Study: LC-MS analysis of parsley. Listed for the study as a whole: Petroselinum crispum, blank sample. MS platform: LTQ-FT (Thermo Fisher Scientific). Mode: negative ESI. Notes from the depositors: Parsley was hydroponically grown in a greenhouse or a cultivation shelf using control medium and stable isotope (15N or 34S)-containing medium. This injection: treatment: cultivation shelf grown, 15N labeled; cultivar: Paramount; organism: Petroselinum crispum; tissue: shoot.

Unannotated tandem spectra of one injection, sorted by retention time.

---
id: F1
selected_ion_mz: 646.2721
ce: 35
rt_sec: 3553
m_z: [614.2663,613.2872,570.3636,569.3560,560.1193,528.3439,522.2844,490.1452,446.3235,404.3423]
height: [100,89,32,28,4,8,14,5,4,4]

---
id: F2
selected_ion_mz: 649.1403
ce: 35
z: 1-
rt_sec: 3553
m_z: [617.3212,616.2878,573.3247,572.2391,530.3434,524.2513,523.2560,492.2992,448.3099,406.2539]
height: [19,100,7,33,11,21,6,7,6,7]

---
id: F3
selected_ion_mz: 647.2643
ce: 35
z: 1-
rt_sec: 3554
m_z: [617.3338,616.3676,573.3615,572.4901,531.3532,530.3590,525.3625,524.3637,493.3626,406.2799]
height: [100,54,27,15,10,9,19,18,9,8]

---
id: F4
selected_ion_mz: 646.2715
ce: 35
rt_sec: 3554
m_z: [614.2953,613.3430,570.3339,569.3540,528.3912,523.2518,522.2554,490.2427,446.2559,404.3029]
height: [100,90,38,27,9,6,16,5,6,5]

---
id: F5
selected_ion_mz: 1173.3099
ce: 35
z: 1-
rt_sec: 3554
m_z: [1155.0748,1129.2909,1111.0920,1087.3145,965.2495]
height: [2,100,2,3,4]

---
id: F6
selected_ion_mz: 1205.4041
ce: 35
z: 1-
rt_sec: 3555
m_z: [1187.7075,1186.1577,1173.5061,1162.4181,1156.6497,1117.7195,1107.8358,1069.6407,1048.2889,775.2831]
height: [30,56,44,40,15,11,100,40,77,14]

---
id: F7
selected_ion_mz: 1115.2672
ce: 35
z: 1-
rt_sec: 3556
m_z: [1071.2273,1029.0326,1027.2937,985.1017,863.2587]
height: [26,8,100,3,2]

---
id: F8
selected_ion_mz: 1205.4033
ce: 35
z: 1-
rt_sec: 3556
m_z: [1187.8745,1186.8970,1185.9469,1153.6218,1120.2170,1118.4510,1057.7891,965.8079,754.0023,376.9964]
height: [100,20,62,75,25,34,35,46,43,21]

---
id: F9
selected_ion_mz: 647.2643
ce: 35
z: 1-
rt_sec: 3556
m_z: [617.3629,616.3310,605.3152,573.3531,572.2990,531.3670,530.3082,525.2493,524.2934,448.3601]
height: [100,74,10,26,26,13,12,16,20,11]

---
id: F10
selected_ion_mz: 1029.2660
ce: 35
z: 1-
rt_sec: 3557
m_z: [985.2751,984.6002,865.4553,821.4333,679.1759]
height: [100,6,2,3,2]

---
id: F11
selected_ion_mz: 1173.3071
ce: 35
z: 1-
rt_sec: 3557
m_z: [1129.3507]
height: [100]

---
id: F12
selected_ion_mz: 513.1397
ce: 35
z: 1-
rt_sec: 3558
m_z: [495.3562,469.2521,367.1725,349.2207,307.0915,163.0278]
height: [2,28,66,100,3,54]

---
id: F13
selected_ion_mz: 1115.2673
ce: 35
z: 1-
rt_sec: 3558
m_z: [1097.2385,1071.1367,1028.7256,1027.3542,1026.7531,985.1865]
height: [3,18,2,100,6,5]

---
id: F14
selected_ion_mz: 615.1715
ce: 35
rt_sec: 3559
m_z: [571.3073,553.1591,513.1198,509.3425,492.3544,471.1682,469.2704,468.4468,427.2633,307.1975]
height: [11,13,26,12,17,100,61,14,27,11]

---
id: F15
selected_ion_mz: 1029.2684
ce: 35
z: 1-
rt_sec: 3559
m_z: [1010.8586,985.2056,967.2852]
height: [2,100,3]

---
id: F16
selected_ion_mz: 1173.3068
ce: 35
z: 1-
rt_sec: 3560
m_z: [1129.2380,1087.1600,985.3124]
height: [100,6,3]

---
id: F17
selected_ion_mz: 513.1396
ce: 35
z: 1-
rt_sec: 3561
m_z: [469.1727,367.1405,349.1152,307.1069,162.9573]
height: [27,56,100,2,41]

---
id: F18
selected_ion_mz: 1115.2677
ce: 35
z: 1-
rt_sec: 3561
m_z: [1071.0013,1028.9374,1027.1582,985.2058,863.5087,862.8911]
height: [21,6,100,3,3,4]

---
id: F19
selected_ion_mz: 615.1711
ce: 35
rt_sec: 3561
m_z: [587.4662,553.2258,513.3333,492.3723,471.1735,469.2471,468.5083,427.2549,425.2428,307.1628]
height: [10,11,20,13,100,69,22,35,12,13]

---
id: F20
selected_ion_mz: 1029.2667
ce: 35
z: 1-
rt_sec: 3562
m_z: [1010.4658,1004.0746,985.2498,943.2731,877.5052,863.7745,700.5214,366.9939]
height: [2,3,100,8,2,2,2,3]

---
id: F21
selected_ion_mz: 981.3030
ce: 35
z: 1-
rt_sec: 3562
m_z: [963.4539,937.1782,936.3881,895.6882,755.2203,605.0047,545.1698,521.1589,445.0309,300.3641]
height: [22,100,24,12,36,14,15,18,13,14]

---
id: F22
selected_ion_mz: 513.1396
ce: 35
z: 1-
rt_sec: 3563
m_z: [469.2706,367.2004,349.1170,306.9764,163.0004]
height: [20,54,100,2,48]

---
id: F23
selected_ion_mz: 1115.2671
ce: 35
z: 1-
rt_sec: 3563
m_z: [1098.3688,1072.0836,1071.4373,1030.3792,1029.7126,1028.3093,1027.4144,986.4839]
height: [3,25,6,3,4,100,41,4]

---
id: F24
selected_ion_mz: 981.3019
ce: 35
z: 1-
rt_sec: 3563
m_z: [958.6517,942.4856,937.4774,935.1407,927.6971,919.3020,672.0557,661.4169,655.1384,433.3299]
height: [75,32,81,100,57,34,40,44,34,37]

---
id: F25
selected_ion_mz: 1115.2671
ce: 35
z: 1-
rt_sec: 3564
m_z: [1098.3931,1073.0756,1055.3000,1031.1736,1029.2958,1028.2065,1027.2406,987.3184]
height: [2,16,3,4,100,16,10,2]

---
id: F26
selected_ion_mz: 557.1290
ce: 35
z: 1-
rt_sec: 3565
m_z: [535.6106,514.1818,513.1907]
height: [3,100,38]

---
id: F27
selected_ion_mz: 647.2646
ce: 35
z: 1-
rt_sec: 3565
m_z: [615.3582,614.2651,574.3456,571.2585,529.3068,523.1667,491.3022,451.3091,447.3211,405.3671]
height: [100,17,4,37,12,27,8,6,10,11]

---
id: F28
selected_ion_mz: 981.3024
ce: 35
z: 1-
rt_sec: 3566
m_z: [947.4182,937.4935,936.4613,919.3306,904.3444,895.1969,805.2324,705.4824,545.3906,434.2534]
height: [26,38,100,18,16,32,24,27,22,39]

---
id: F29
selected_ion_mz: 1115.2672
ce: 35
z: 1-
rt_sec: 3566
m_z: [1097.4500,1072.1709,1071.1779,1054.2703,1030.1880,1028.2881,1027.2511,986.4500,985.3502]
height: [2,20,20,3,2,100,74,4,2]

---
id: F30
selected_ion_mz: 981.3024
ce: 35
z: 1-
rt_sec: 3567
m_z: [963.6187,957.7421,937.2251,924.9065,913.2455,906.5863,893.3369,878.1796,731.6125,509.4525]
height: [90,41,100,26,74,28,53,69,55,25]

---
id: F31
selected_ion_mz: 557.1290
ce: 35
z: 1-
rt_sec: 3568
m_z: [539.5042,535.9211,527.3464,514.2096,513.1703,472.3426]
height: [2,3,4,100,24,2]

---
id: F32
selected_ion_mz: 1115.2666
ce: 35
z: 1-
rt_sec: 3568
m_z: [1072.2191,1071.0682,1029.9917,1028.2627,1027.1965,986.4902,985.6188]
height: [21,16,8,100,87,2,3]

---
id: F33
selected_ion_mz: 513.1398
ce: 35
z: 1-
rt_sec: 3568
m_z: [496.3904,470.3271,469.4672,410.2797,368.2148,367.2104,350.2374,349.1127,164.0262,163.0022]
height: [5,34,10,14,61,38,100,61,21,54]

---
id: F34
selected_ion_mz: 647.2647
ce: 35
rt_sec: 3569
m_z: [615.2954,614.3073,603.3229,571.4647,570.7825,529.2615,523.2184,491.2045,447.4176,405.3414]
height: [100,16,8,29,8,16,28,11,7,8]

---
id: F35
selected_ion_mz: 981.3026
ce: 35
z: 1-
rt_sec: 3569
m_z: [964.2449,938.3719,937.7496,913.9823,893.8325,893.1102,881.4067,857.8702,775.0234,611.1683]
height: [47,87,100,55,49,48,59,46,53,68]

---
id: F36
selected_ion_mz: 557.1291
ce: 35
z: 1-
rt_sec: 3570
m_z: [539.3029,535.4921,528.4194,527.3693,514.3450,472.1786]
height: [3,3,2,6,100,2]

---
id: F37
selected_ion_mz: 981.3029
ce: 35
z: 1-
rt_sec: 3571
m_z: [963.7057,950.5657,937.7944,893.5714,883.9154,854.4679,799.2423,709.5153,434.0266,432.3177]
height: [100,83,63,76,50,52,62,45,49,49]

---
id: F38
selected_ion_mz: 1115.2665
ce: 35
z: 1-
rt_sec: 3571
m_z: [1099.6403,1073.1423,1072.3817,1029.2842,1028.2629,1027.2620,971.0679,865.4594]
height: [4,30,4,100,12,4,2,3]

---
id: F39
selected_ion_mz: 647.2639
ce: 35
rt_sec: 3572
m_z: [615.3356,614.5328,603.4401,571.2759,529.3829,523.3333,491.3151,451.3233,447.2463,405.4139]
height: [100,27,10,31,9,20,8,5,8,6]

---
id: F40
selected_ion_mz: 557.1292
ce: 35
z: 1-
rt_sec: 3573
m_z: [527.2568,513.1841,471.2540]
height: [3,100,2]

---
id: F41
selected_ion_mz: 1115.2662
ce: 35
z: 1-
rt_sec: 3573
m_z: [1087.1827,1073.1090,1031.3135,1029.3165,1028.4982,1027.1899,987.1962,955.1555,865.2004,730.0094]
height: [2,31,4,100,25,8,3,2,2,3]

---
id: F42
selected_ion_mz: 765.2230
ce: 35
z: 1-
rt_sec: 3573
m_z: [747.3455,743.0917,733.3937,721.2514,645.2805]
height: [4,5,5,100,4]

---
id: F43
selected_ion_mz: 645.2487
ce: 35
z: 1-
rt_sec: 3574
m_z: [613.2645,601.2966,569.3879,522.2764,490.2714]
height: [100,15,9,2,4]

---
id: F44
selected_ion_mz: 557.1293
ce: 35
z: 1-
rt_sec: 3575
m_z: [535.0714,513.2420,471.1518,349.1176]
height: [3,100,2,2]

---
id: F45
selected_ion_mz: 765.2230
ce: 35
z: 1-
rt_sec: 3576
m_z: [747.1122,742.6719,733.3210,721.2814,645.1517,617.1985]
height: [3,3,2,100,3,4]

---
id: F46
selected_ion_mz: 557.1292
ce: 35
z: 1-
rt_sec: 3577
m_z: [539.3862,513.1717,471.1840,349.1406]
height: [3,100,2,2]

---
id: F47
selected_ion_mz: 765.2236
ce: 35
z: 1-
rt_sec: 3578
m_z: [729.4496,721.2963,677.1479,645.0582,617.3358,614.6392,563.3542]
height: [3,100,3,5,3,3,2]

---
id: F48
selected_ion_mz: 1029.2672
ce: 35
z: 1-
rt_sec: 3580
m_z: [986.3491,985.4689,968.6714,944.0029,917.4448,853.6284,851.6580,568.0571]
height: [100,46,2,3,3,2,3,5]

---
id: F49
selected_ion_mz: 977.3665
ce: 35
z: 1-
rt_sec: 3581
m_z: [959.2842,946.1863,933.5053,891.5933]
height: [3,3,100,4]

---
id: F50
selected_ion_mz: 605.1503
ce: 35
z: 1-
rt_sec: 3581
m_z: [587.2637,563.2206,561.4023,545.3019,473.1967,455.2156,443.2924,311.2010,269.1438,268.0544]
height: [7,71,5,41,35,3,5,7,100,2]

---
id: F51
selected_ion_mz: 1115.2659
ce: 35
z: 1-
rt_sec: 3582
m_z: [1071.0522,1029.1713,1027.3254,1026.7026,985.1641,863.2339]
height: [31,6,100,7,5,3]

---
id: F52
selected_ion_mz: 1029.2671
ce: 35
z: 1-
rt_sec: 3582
m_z: [1010.7139,1003.2906,985.2124,967.3436,864.5411,846.6520,784.6627,641.6286,539.2745]
height: [5,4,100,2,2,4,2,3,3]

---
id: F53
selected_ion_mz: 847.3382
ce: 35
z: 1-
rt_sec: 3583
m_z: [829.4337,577.4517,563.3038,545.2316,301.2693,269.0700]
height: [3,6,43,100,4,29]

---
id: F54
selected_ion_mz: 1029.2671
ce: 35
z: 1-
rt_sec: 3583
m_z: [997.8505,986.2781,967.5132]
height: [4,100,6]

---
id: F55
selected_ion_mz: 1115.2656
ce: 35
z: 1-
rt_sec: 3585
m_z: [1097.0623,1070.9772,1029.2260,1027.2856,985.2695,863.2776]
height: [2,23,4,100,3,3]

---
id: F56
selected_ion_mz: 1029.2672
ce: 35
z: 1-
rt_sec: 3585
m_z: [985.3267,943.2489]
height: [100,2]

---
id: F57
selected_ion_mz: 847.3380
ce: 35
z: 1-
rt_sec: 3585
m_z: [829.5288,577.3356,563.2967,545.2080,301.2859,269.0584]
height: [3,4,42,100,5,25]

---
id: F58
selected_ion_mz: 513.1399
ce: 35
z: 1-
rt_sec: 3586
m_z: [495.3212,469.2344,453.2283,440.1451,409.2394,367.1725,349.0925,307.2556,291.1582,163.0603]
height: [13,52,7,6,62,67,100,10,9,48]

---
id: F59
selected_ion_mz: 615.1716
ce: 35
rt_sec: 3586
m_z: [571.2501,553.2274,513.2150,509.2871,471.2259,469.3058,468.5260,451.2372,427.1379,307.1842]
height: [17,16,26,15,100,83,21,30,39,17]

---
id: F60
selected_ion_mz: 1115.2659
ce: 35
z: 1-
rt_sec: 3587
m_z: [1097.1924,1071.2329,1070.6285,1029.1035,1027.2025,985.2834,863.2085]
height: [2,21,8,5,100,3,3]

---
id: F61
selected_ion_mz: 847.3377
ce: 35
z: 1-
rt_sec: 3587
m_z: [829.3781,803.3148,577.4564,563.2282,545.2858,301.3528,269.1409]
height: [4,2,5,37,100,4,29]

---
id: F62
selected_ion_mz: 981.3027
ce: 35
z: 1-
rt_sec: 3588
m_z: [963.1455,937.2102,935.0598,923.6719,918.5945,895.5691,893.0824,879.7931,621.1290,491.4481]
height: [5,100,4,4,2,5,2,3,3,3]

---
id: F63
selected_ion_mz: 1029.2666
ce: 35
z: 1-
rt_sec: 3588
m_z: [985.2094]
height: [100]

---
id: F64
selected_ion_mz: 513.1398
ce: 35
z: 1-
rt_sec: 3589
m_z: [495.0961,491.1614,469.2192,409.2997,367.1522,349.1531,325.0564,307.0525,291.2552,163.1212]
height: [9,6,43,24,23,100,3,4,4,47]

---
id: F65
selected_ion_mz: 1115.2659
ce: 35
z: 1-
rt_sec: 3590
m_z: [1072.1885,1071.0370,1029.4510,1028.2518,1027.2034,986.4122,863.2262]
height: [16,24,5,78,100,2,3]

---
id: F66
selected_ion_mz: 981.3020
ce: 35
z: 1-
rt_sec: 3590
m_z: [963.4524,962.3149,951.5708,948.5828,937.2913,936.3140,717.7146,655.2099,611.1256,567.6671]
height: [2,3,2,3,100,6,3,2,2,2]

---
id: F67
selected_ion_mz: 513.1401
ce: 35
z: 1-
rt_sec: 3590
m_z: [494.5762,469.2971,409.3179,367.2501,349.1932,325.2980,307.3026,291.1270,211.0794,162.9658]
height: [2,33,25,29,100,6,4,9,3,47]

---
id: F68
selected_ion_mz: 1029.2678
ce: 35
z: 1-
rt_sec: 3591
m_z: [1011.2906,997.8318,986.2483,985.4186,967.5936,966.8770,290.9601]
height: [6,2,100,59,2,3,2]

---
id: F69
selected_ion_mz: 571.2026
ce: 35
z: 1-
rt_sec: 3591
m_z: [554.3716,553.3827,549.3000,527.2709,525.3461,510.6199,509.3153,497.4169,481.3380,381.4043]
height: [12,63,13,100,50,19,36,10,14,11]

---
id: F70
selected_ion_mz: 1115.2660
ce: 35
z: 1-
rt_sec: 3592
m_z: [1072.0608,1071.0798,1030.1945,1029.1512,1028.2153,1027.3285,986.0845,527.9263]
height: [31,13,6,5,100,76,5,3]

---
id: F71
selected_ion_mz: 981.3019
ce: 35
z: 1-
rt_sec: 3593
m_z: [937.3768,935.3717,920.3291,919.3595,851.5000,832.3029,711.7368,695.4620,655.1127,545.2441]
height: [100,5,9,4,4,3,2,2,3,2]

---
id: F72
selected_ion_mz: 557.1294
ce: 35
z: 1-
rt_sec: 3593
m_z: [535.8132,514.2785,513.4404,472.1812]
height: [3,100,20,3]

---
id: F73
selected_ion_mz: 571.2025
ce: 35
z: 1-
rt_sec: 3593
m_z: [553.2523,549.3378,528.2894,527.4203,526.2545,525.1703,476.0742,471.3959,455.1949,451.0617]
height: [63,16,56,100,34,41,22,18,14,16]

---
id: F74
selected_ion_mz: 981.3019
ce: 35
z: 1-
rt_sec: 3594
m_z: [965.8784,963.8594,959.9534,938.3600,896.4260,857.4993,840.2275,829.1024,814.6986,710.8482]
height: [6,18,13,100,10,7,12,16,9,8]

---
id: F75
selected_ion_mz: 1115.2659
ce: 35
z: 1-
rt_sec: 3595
m_z: [1072.1000,1071.1271,1030.3214,1029.1802,1028.2212,1027.2053,985.1167]
height: [17,28,5,6,74,100,2]

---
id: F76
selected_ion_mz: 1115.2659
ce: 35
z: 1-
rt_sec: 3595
m_z: [1099.8022,1099.0945,1087.2076,1073.0837,1071.7800,1031.1058,1029.2122,1028.3685,1027.5477]
height: [2,5,3,41,7,6,100,35,9]

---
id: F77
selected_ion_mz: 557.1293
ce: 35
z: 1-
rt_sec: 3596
m_z: [540.1267,539.4135,535.6874,514.3453,492.9579,472.0989,350.2902,227.1696]
height: [3,4,5,100,3,3,3,2]

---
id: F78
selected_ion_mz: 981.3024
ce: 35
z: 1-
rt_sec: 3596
m_z: [964.4607,963.2646,938.3861,937.7546,893.9054,794.9381,674.1978,657.4409,603.4677,598.2825]
height: [12,11,100,23,10,12,11,9,8,9]

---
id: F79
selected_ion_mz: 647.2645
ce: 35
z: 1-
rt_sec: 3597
m_z: [615.3017,614.5505,571.4063,570.5041,523.1981]
height: [100,19,17,2,7]

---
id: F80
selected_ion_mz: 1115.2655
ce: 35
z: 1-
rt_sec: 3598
m_z: [1073.0685,1030.7892,1029.2589,1028.1663,1027.1838,449.1621]
height: [36,7,100,10,5,3]

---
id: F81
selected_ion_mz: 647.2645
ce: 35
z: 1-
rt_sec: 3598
m_z: [616.3194,615.3150,572.3697,571.4046,524.2688,523.2628]
height: [100,96,14,13,6,6]

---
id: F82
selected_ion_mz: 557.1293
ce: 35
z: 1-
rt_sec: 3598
m_z: [535.4986,514.2270,513.2469,471.7290,470.2713]
height: [7,100,18,3,2]

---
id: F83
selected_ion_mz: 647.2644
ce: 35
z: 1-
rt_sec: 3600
m_z: [615.3201,614.5003,571.3663,523.2121]
height: [100,15,17,7]

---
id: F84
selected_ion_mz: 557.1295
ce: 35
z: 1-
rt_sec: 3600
m_z: [513.2413,471.3123]
height: [100,2]

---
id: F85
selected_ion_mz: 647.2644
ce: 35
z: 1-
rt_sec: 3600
m_z: [616.2922,615.3248,572.3445,571.3404,524.2758,523.3312]
height: [100,78,15,11,5,7]

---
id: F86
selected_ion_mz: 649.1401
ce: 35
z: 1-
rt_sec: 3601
m_z: [617.3787,616.2723,573.3875,572.3571,524.3359]
height: [23,100,3,13,6]

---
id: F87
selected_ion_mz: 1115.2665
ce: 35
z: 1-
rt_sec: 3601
m_z: [1099.2172,1094.4286,1073.1653,1072.0977,1031.1000,1030.1177,1029.3070,1028.1973,987.3567,557.5904]
height: [2,9,32,11,7,7,100,31,2,2]

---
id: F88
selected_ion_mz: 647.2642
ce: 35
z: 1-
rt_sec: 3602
m_z: [615.3032,614.5466,571.3594,523.4152]
height: [100,13,15,6]

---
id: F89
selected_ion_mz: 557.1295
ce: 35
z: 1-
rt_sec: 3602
m_z: [535.0584,513.2057,471.2747]
height: [3,100,3]

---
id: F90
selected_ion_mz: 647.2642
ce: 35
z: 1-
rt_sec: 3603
m_z: [617.3127,616.3210,615.4169,605.3294,573.4372,572.4166,525.3540,524.2674]
height: [100,77,7,4,12,6,4,6]

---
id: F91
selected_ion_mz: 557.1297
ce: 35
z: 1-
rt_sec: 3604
m_z: [513.1620,471.1234]
height: [100,4]

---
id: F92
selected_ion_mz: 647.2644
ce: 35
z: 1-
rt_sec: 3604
m_z: [617.2896,616.2618,573.3547,572.3663,571.5740,525.3403,524.2518]
height: [94,100,14,11,3,4,6]

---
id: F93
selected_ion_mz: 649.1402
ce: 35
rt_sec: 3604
m_z: [617.3693,616.2863,573.3282,572.3853,524.3301]
height: [23,100,3,10,5]

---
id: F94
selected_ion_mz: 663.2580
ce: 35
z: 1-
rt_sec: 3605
m_z: [645.3863,631.3223,619.4163,613.3115,589.3723,539.2703,527.3427,526.2215,495.2850,357.2892]
height: [15,100,13,10,5,20,21,12,9,22]

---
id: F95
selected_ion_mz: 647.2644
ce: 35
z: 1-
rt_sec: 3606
m_z: [617.3470,616.5136,615.4151,605.3044,573.3610,572.5650,525.3651,524.3196]
height: [100,38,5,2,14,6,6,3]

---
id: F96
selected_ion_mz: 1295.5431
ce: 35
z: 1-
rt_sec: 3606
m_z: [1129.4631,1071.3239,625.5337]
height: [59,59,100]

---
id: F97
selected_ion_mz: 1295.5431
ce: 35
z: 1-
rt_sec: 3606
m_z: [1278.6996,1277.7052,1264.5410,1239.0887,993.7794,732.1034,690.3255,557.3381]
height: [19,100,43,78,24,75,14,20]

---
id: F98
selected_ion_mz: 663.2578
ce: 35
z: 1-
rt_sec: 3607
m_z: [645.2075,631.2718,619.3382,589.2534,539.2320,527.3390,526.2803,507.3580,495.3156,357.2491]
height: [10,61,22,8,100,9,4,8,3,7]

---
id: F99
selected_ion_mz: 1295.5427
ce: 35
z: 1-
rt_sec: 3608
m_z: [1263.4283,1165.9146]
height: [100,88]

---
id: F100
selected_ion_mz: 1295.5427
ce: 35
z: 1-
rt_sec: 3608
m_z: [1220.2278,1208.9214,1148.7325,1132.5995,1119.3976,1001.3534,736.5577,658.4176]
height: [100,27,83,97,28,92,72,43]
